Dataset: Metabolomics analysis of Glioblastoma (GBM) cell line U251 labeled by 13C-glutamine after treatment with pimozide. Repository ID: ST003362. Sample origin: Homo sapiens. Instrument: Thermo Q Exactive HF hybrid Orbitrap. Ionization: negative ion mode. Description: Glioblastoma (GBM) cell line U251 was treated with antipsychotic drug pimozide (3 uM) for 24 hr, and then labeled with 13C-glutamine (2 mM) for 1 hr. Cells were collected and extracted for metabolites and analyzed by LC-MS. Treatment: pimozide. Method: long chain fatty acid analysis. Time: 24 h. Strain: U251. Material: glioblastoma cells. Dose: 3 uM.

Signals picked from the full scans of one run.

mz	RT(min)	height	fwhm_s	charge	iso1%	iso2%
412.220	7.52	1.9e5	3	-	-	-
465.280	7.52	1.3e5	5	-	-	-
241.145	7.52	1.9e5	13	-	-	-
570.342	7.52	2.8e5	3	1	29	-
786.477	7.52	1.5e5	5	-	-	-
787.475	7.52	1.3e5	5	-	-	-
464.277	7.53	4.8e5	10	-	-	-
749.501	7.53	1.1e5	4	-	-	-
469.030	7.53	1.1e5	166	-	-	-
269.176	7.53	1.0e5	15	-	-	-
410.222	7.54	7.1e5	11	-	-	-
785.477	7.54	2.5e5	6	-	-	-
488.238	7.54	1.6e5	13	-	-	-
472.222	7.54	1.2e5	6	-	-	-
417.251	7.54	5.5e5	10	1	25	-
493.183	7.54	3.5e5	12	1	31	-
360.142	7.54	2.5e5	8	1	28	-
593.131	7.54	2.4e5	3	1	34	-
197.155	7.55	1.9e5	6	-	-	-
607.110	7.57	1.1e5	3	1	33	-
418.318	7.58	1.4e5	4	1	27	-
313.166	7.59	2.3e5	7	1	18	-
381.222	7.59	3.1e5	4	-	-	-
512.263	7.59	2.1e5	4	1	27	-
315.198	7.61	1.7e5	4	1	24	-
535.325	7.61	1.3e5	4	-	-	-
403.044	7.62	1.2e5	5	1	25	33
539.226	7.62	9.0e4	3	1	30	-
327.164	7.62	2.1e5	8	1	21	-
352.216	7.63	1.5e5	5	1	14	-
449.150	7.63	1.2e5	4	1	22	-
283.192	7.64	1.6e5	14	1	19	-
283.155	7.64	8.7e4	11	-	-	-
511.364	7.65	2.6e5	3	1	31	-
497.348	7.65	1.8e5	3	1	33	-
323.150	7.65	1.0e5	11	-	-	-
527.356	7.66	5.8e5	5	1	30	8
257.176	7.70	6.3e5	5	1	15	-
466.222	7.70	9.3e4	3	-	-	-
446.190	7.73	2.0e5	12	-	-	-
385.166	7.73	9.5e4	5	1	24	-
508.206	7.74	2.4e5	31	-	-	-
225.150	7.74	1.3e5	7	-	-	-
439.318	7.75	1.3e5	5	1	28	-
425.303	7.76	1.7e5	5	1	24	-
497.346	7.76	9.7e4	6	1	30	-
348.276	7.77	1.3e5	4	1	21	-
362.292	7.77	1.2e5	4	1	22	-
281.176	7.78	2.2e5	7	1	17	-
505.208	7.78	1.5e5	5	-	-	-
408.240	7.79	1.8e5	7	1	24	-
491.193	7.79	1.7e5	5	1	30	-
297.117	7.81	2.1e5	4	1	17	-
484.305	7.82	2.1e5	3	1	26	-
470.289	7.83	2.6e5	3	1	26	-
542.310	7.83	2.3e5	3	1	29	-
506.253	7.83	1.3e5	3	1	30	-
528.295	7.83	2.7e5	3	1	29	-
520.269	7.83	1.2e5	3	1	30	-
243.197	7.84	1.7e5	5	-	-	-
265.181	7.86	1.0e5	8	-	-	-
541.242	7.86	1.6e5	3	-	-	-
315.218	7.86	9.5e4	6	-	-	-
201.150	7.87	2.4e5	5	-	-	-
224.166	7.87	1.3e5	7	-	-	-
254.148	7.87	1.1e5	8	-	-	-
446.074	7.87	1.6e5	4	-	-	-
253.145	7.88	6.5e5	8	-	-	-
209.155	7.88	4.9e5	7	-	-	-
489.212	7.88	1.5e5	5	-	-	-
475.197	7.88	1.4e5	6	1	28	-
348.276	7.89	9.6e4	4	-	-	-
329.197	7.89	2.8e5	7	1	19	-
327.164	7.90	4.0e5	4	-	-	-
225.112	7.90	1.6e5	5	-	-	-
521.107	7.90	1.3e5	3	-	-	-
257.049	7.90	8.8e4	5	-	-	-
286.052	7.91	2.0e5	6	-	-	-
267.197	7.92	1.6e5	4	1	18	-
281.143	7.92	1.7e5	4	-	-	-
490.192	7.92	1.5e5	11	-	-	-
323.151	7.92	1.4e5	9	-	-	-
380.222	7.92	5.2e5	3	1	20	-
237.150	7.92	2.5e5	10	1	18	-
341.198	7.94	1.1e5	8	-	-	-
277.181	7.95	9.8e4	8	-	-	-
541.242	7.95	1.8e5	3	1	27	-
440.325	7.96	1.9e5	7	1	26	-
339.163	7.98	8.8e4	8	-	-	-
421.283	7.98	2.8e5	4	1	26	-
267.124	8.00	1.1e5	6	-	-	-
324.201	8.00	1.1e5	3	-	-	-
459.313	8.00	1.1e5	5	1	36	-
475.197	8.01	1.9e5	6	1	29	-
489.213	8.02	1.5e5	5	-	-	-
369.981	8.02	1.5e5	8	-	-	-
313.166	8.02	2.9e5	11	1	19	-
335.053	8.03	4.8e5	8	1	17	-
343.213	8.05	2.4e5	14	1	22	-
353.198	8.06	2.9e5	28	1	24	-
301.157	8.06	1.6e5	17	-	-	-
529.241	8.06	1.0e5	3	1	26	-
229.181	8.06	1.1e5	5	-	-	-
315.255	8.06	8.8e4	14	-	-	-
277.145	8.07	1.1e5	11	-	-	-
243.197	8.07	5.6e5	4	1	14	-
403.009	8.08	6.9e5	6	-	-	-
399.007	8.08	3.2e5	5	-	-	-
417.025	8.09	6.7e5	6	-	-	-
404.003	8.09	3.4e5	6	-	-	-
418.019	8.09	2.9e5	6	-	-	-
287.223	8.10	9.9e4	4	-	-	-
351.183	8.11	1.3e5	5	-	-	-
466.222	8.13	2.1e5	4	-	-	-
543.247	8.13	1.1e5	3	-	-	-
235.134	8.13	2.1e5	6	-	-	-
510.284	8.14	2.7e5	3	1	27	-
524.299	8.14	2.4e5	3	-	-	-
565.243	8.15	2.0e5	3	1	28	13
643.352	8.16	1.1e5	6	-	-	-
556.327	8.16	2.2e5	3	1	32	-
570.342	8.16	2.1e5	3	1	28	-
221.155	8.17	1.9e5	5	1	16	-
364.213	8.17	1.7e5	7	1	23	-
544.326	8.17	1.3e5	3	1	28	-
558.342	8.17	1.2e5	3	1	26	-
587.308	8.18	3.7e5	3	1	31	-
283.155	8.20	4.0e5	7	1	17	-
239.166	8.20	1.3e5	8	-	-	-
211.088	8.20	1.0e5	6	-	-	-
376.253	8.22	1.1e5	3	-	-	-
241.181	8.22	3.7e5	7	-	-	-
431.171	8.23	1.9e5	6	-	-	-
297.171	8.23	3.5e5	7	-	-	-
320.191	8.23	3.0e5	6	1	18	-
445.187	8.23	1.9e5	7	-	-	-
291.163	8.23	1.4e5	4	1	18	-
491.339	8.24	2.9e5	7	-	-	-
492.342	8.25	9.9e4	6	-	-	-
505.354	8.25	3.0e5	7	1	32	-
617.780	8.27	2.0e5	3	2	63	-
243.197	8.27	1.6e5	5	1	17	-
425.303	8.27	1.4e5	4	-	-	-
439.319	8.27	1.1e5	4	1	26	-
467.266	8.29	1.0e5	5	-	-	-
738.895	8.29	2.4e5	3	2	84	-
396.251	8.29	1.5e5	4	1	28	-
510.285	8.29	9.9e4	3	1	29	-
213.150	8.31	3.3e5	7	1	13	-
610.283	8.33	9.0e4	3	-	-	-
609.782	8.34	1.4e5	3	1	25	-
615.317	8.34	1.3e5	3	1	30	-
216.169	8.35	1.1e5	5	-	-	-
287.223	8.35	1.2e5	4	-	-	-
541.242	8.36	2.8e5	3	1	27	7
381.160	8.37	1.1e5	4	1	19	-
601.783	8.37	3.0e5	3	2	58	-
267.160	8.38	4.6e5	6	1	17	-
482.295	8.38	1.3e5	3	1	34	-
295.156	8.39	1.9e5	11	1	21	-
311.187	8.39	1.1e5	9	1	20	-
627.374	8.40	6.9e5	3	1	35	8
573.329	8.40	2.3e5	4	1	34	-
243.197	8.40	1.8e5	4	-	-	-
376.253	8.41	1.3e5	3	-	-	-
241.181	8.41	2.8e5	14	-	-	-
360.276	8.43	1.3e5	4	1	21	-
601.347	8.43	1.3e5	3	1	37	-
374.292	8.43	1.1e5	4	-	-	-
294.180	8.43	4.9e5	7	1	11	-
453.226	8.43	1.2e5	3	1	22	-
353.198	8.44	5.5e5	9	1	21	-
193.124	8.44	1.8e5	5	-	-	-
237.186	8.47	5.3e5	6	1	17	-
561.271	8.47	1.5e5	5	1	33	-
575.287	8.47	1.4e5	5	1	37	-
394.237	8.49	8.9e4	3	-	-	-
365.196	8.49	9.4e4	5	-	-	-
514.315	8.49	1.6e5	2	1	25	-
528.331	8.49	1.1e5	2	-	-	-
612.436	8.50	1.2e5	3	1	36	-
565.243	8.51	4.0e5	3	1	27	-
524.300	8.51	1.6e5	3	1	29	-
466.222	8.52	1.5e5	4	1	23	-
510.284	8.52	2.1e5	3	1	29	-
401.164	8.52	2.8e5	4	1	21	8
541.242	8.52	1.8e5	3	-	-	-
283.138	8.52	4.2e5	4	1	17	-
490.193	8.54	1.4e5	13	1	36	-
251.129	8.55	1.7e5	7	-	-	-
351.183	8.56	1.0e5	10	-	-	-
553.241	8.56	1.4e5	3	1	19	-
283.155	8.56	1.5e5	5	-	-	-
298.174	8.57	9.8e4	6	-	-	-
243.197	8.57	2.8e5	4	1	16	8
249.151	8.57	6.3e5	5	1	15	-
475.196	8.57	4.1e5	4	1	28	5
489.213	8.57	3.7e5	4	1	17	-
313.239	8.58	5.6e5	7	1	21	-
297.171	8.58	5.6e5	6	-	-	-
277.145	8.58	3.7e5	4	1	19	-
541.298	8.58	9.4e4	3	-	-	-
286.185	8.58	4.2e5	9	1	20	-
540.295	8.59	3.3e5	3	-	-	-
311.975	8.61	1.6e5	5	-	-	-
615.317	8.61	2.2e5	3	1	30	-
197.098	8.61	8.9e4	5	-	-	-
229.181	8.61	5.7e5	4	1	14	-
355.297	8.62	5.1e5	3	-	-	-
415.264	8.62	1.1e5	3	-	-	-
285.135	8.62	2.3e5	8	-	-	-
339.182	8.62	1.4e5	7	1	20	-
356.301	8.62	1.2e5	3	-	-	-
414.261	8.63	4.2e5	3	-	-	-
257.213	8.63	1.4e5	4	1	20	-
283.192	8.63	1.2e5	10	-	-	-
567.257	8.63	1.0e5	8	-	-	-
373.012	8.64	2.3e5	8	1	17	-
390.287	8.64	1.2e5	3	-	-	-
371.016	8.64	3.2e5	5	-	-	-
376.271	8.65	1.2e5	3	1	26	-
341.234	8.65	1.8e5	5	-	-	-
499.172	8.66	2.7e5	4	-	-	-
423.153	8.66	2.7e5	4	-	-	-
485.104	8.66	9.3e4	4	1	37	-
428.185	8.66	5.5e5	4	1	23	-
329.234	8.66	1.8e5	4	1	20	-
337.011	8.66	9.8e4	124	-	-	-
322.994	8.66	9.3e4	140	-	-	-
473.003	8.66	9.2e4	107	-	-	-
283.138	8.66	3.0e5	5	1	19	-
503.115	8.66	2.7e5	4	1	35	11
526.324	8.66	1.9e5	3	-	-	-
422.159	8.66	1.8e5	4	-	-	-
255.161	8.66	1.4e5	8	-	-	-
457.208	8.66	1.2e5	6	-	-	-
476.219	8.66	1.1e5	4	-	-	-
220.961	8.66	1.1e5	200	-	-	-
501.038	8.66	9.1e4	105	-	-	-
456.203	8.67	4.3e5	5	-	-	-
487.020	8.67	1.3e5	136	-	-	-
572.331	8.67	9.9e4	3	1	39	-
341.180	8.67	2.9e5	7	-	-	-
417.058	8.67	2.5e5	4	-	-	-
519.027	8.68	1.2e5	99	-	-	-
253.083	8.68	2.8e5	19	1	13	-
404.303	8.68	1.6e5	3	-	-	-
418.318	8.68	1.3e5	3	1	27	-
368.194	8.69	9.0e4	4	-	-	-
425.250	8.70	1.1e5	6	1	27	-
283.155	8.70	2.2e5	6	1	16	-
254.185	8.71	1.8e5	5	-	-	-
555.258	8.71	1.1e5	3	-	-	-
271.192	8.72	6.3e5	4	1	18	-
239.166	8.72	9.8e4	7	-	-	-
496.305	8.72	2.7e5	3	1	30	-
534.284	8.72	1.8e5	3	1	30	-
548.300	8.73	1.4e5	3	1	30	-
603.330	8.73	1.3e5	3	-	-	-
362.292	8.73	1.2e5	5	-	-	-
397.308	8.73	1.2e5	3	-	-	-
623.306	8.74	1.2e5	3	-	-	-
373.260	8.74	8.8e4	4	-	-	-
376.307	8.74	1.1e5	4	-	-	-
509.326	8.74	1.2e5	3	1	27	-
495.311	8.75	1.2e5	3	-	-	-
223.134	8.75	2.3e5	7	1	17	-
424.248	8.75	4.2e5	3	-	-	-
490.224	8.76	1.7e5	3	1	21	-
607.122	8.76	1.2e5	4	1	46	-
487.250	8.77	1.3e5	3	1	33	-
302.234	8.77	2.6e5	3	1	20	-
288.218	8.77	2.3e5	3	-	-	-
481.353	8.77	1.7e5	3	1	33	-
731.422	8.77	1.1e5	3	1	39	-
495.369	8.77	2.6e5	3	1	28	-
393.250	8.78	2.4e5	3	1	18	-
407.265	8.78	2.2e5	3	1	23	-
279.127	8.78	1.3e5	4	-	-	-
521.107	8.78	9.2e4	3	1	35	-
565.242	8.80	1.4e5	3	-	-	-
453.226	8.80	1.7e5	3	-	-	-
475.307	8.81	9.6e4	4	-	-	-
308.190	8.81	1.4e5	3	-	-	-
211.134	8.81	1.7e5	8	-	-	-
556.326	8.82	1.1e5	3	-	-	-
329.234	8.82	2.2e5	4	-	-	-
580.287	8.82	1.5e5	3	1	28	-
586.346	8.82	1.3e5	5	1	33	-
608.319	8.82	1.1e5	3	1	29	-
594.303	8.82	2.6e5	3	1	31	10
509.300	8.82	2.2e5	2	1	26	-
243.197	8.82	1.8e5	4	1	17	-
452.279	8.82	1.5e5	3	1	26	-
502.271	8.82	1.1e5	3	1	25	36
584.230	8.82	3.1e5	3	1	35	12
467.287	8.84	2.3e5	3	1	25	-
481.302	8.84	2.3e5	3	1	24	-
281.176	8.84	1.4e5	5	1	19	-
417.280	8.84	1.6e5	4	1	25	-
283.138	8.84	1.5e5	5	1	17	-
247.171	8.84	9.2e4	7	-	-	-
397.235	8.85	1.5e5	3	1	22	16
357.228	8.85	1.1e5	5	-	-	-
285.207	8.86	1.4e5	17	1	18	-
365.119	8.86	4.2e5	5	1	27	-
225.150	8.87	4.1e5	10	1	15	-
208.098	8.87	3.1e5	6	-	-	-
415.198	8.87	1.4e5	5	1	24	-
637.300	8.87	8.7e4	3	1	28	-
373.260	8.87	1.1e5	4	1	23	-
562.277	8.88	1.8e5	4	1	27	-
499.314	8.89	2.5e5	6	-	-	-
448.275	8.90	9.8e4	3	-	-	-
351.183	8.91	1.2e5	6	-	-	-
630.374	8.93	3.7e5	3	1	36	-
635.286	8.93	1.1e5	3	-	-	-
556.336	8.94	1.3e5	4	-	-	-
600.362	8.94	1.7e5	3	1	32	-
485.299	8.95	1.7e5	3	1	31	-
311.133	8.96	1.8e5	4	1	21	-
285.117	8.96	4.6e5	4	1	15	-
219.140	8.96	9.5e4	4	-	-	-
625.134	8.97	1.6e5	9	-	-	-
341.180	8.98	4.1e5	3	1	22	7
685.368	8.98	1.1e5	3	1	36	-
255.161	9.00	2.1e5	7	-	-	-
219.082	9.00	1.1e5	5	-	-	-
448.248	9.00	2.2e5	3	1	23	-
311.187	9.01	3.5e5	4	-	-	-
598.347	9.02	2.4e5	3	1	36	-
211.098	9.03	2.2e5	6	1	12	-
527.309	9.03	1.3e5	3	-	-	-
410.274	9.03	9.5e4	3	1	31	-
337.203	9.05	3.4e5	6	-	-	-
291.164	9.05	2.3e5	4	-	-	-
215.166	9.06	3.6e5	5	-	-	-
555.259	9.06	1.3e5	3	1	34	-
485.299	9.06	2.1e5	3	1	26	-
490.195	9.08	6.3e5	4	-	-	-
313.239	9.08	1.8e5	8	-	-	-
335.187	9.08	1.2e5	39	1	22	-
491.199	9.09	1.9e5	4	-	-	-
495.290	9.09	1.8e5	4	-	-	-
378.242	9.09	1.1e5	7	-	-	-
556.367	9.11	1.2e5	2	1	29	-
257.212	9.11	1.9e5	4	1	15	-
276.161	9.11	1.5e5	4	-	-	-
542.347	9.11	1.6e5	2	1	31	-
474.199	9.11	3.1e5	4	-	-	-
475.201	9.12	9.6e4	3	-	-	-
455.288	9.13	2.3e5	3	1	26	-
581.293	9.13	1.1e5	3	1	26	-
529.288	9.13	1.3e5	2	-	-	-
465.280	9.13	1.6e5	3	-	-	-
504.269	9.14	1.0e5	3	-	-	-
452.278	9.14	6.6e5	3	1	26	-
580.287	9.14	3.7e5	3	-	-	-
505.009	9.14	1.2e5	97	-	-	-
525.332	9.14	8.8e4	2	-	-	-
594.303	9.15	6.7e5	3	1	30	9
516.312	9.15	2.5e5	3	1	19	-
530.329	9.15	1.7e5	3	1	25	-
564.270	9.15	1.2e5	3	1	33	-
377.201	9.15	1.0e5	7	-	-	-
518.320	9.15	9.2e4	3	-	-	-
556.326	9.15	3.5e5	4	-	-	-
608.319	9.15	3.2e5	3	1	32	-
529.282	9.15	1.4e5	2	-	-	-
257.176	9.15	1.0e5	8	-	-	-
764.458	9.15	9.2e4	3	1	42	-
502.271	9.15	3.0e5	3	1	25	-
253.083	9.15	3.5e5	30	-	-	-
551.034	9.15	1.1e5	68	-	-	-
638.442	9.16	2.9e5	3	1	35	10
298.157	9.16	2.3e5	5	-	-	-
225.150	9.16	3.6e5	10	-	-	-
579.024	9.17	8.8e4	41	-	-	-
355.000	9.17	9.4e4	92	-	-	-
283.137	9.17	1.8e5	4	-	-	-
433.333	9.18	2.3e5	4	1	34	-
300.067	9.18	2.1e5	5	1	23	-
490.223	9.18	1.4e5	3	1	23	-
404.151	9.18	2.6e5	8	1	26	-
253.143	9.18	2.4e5	4	1	14	-
239.128	9.18	2.4e5	5	1	15	-
317.141	9.18	1.8e5	3	1	20	-
297.170	9.18	1.0e5	6	-	-	-
375.165	9.19	1.3e5	5	-	-	-
267.160	9.19	9.8e4	6	-	-	-
253.181	9.20	1.0e5	11	-	-	-
499.315	9.20	1.8e5	3	1	27	-
227.093	9.20	1.3e5	5	-	-	-
299.187	9.20	1.1e5	5	-	-	-
473.218	9.20	2.5e5	5	-	-	-
391.244	9.20	9.8e4	5	-	-	-
313.203	9.20	1.2e5	6	-	-	-
323.110	9.20	8.8e4	28	-	-	-
293.176	9.21	6.8e5	5	1	18	-
390.241	9.21	4.4e5	5	-	-	-
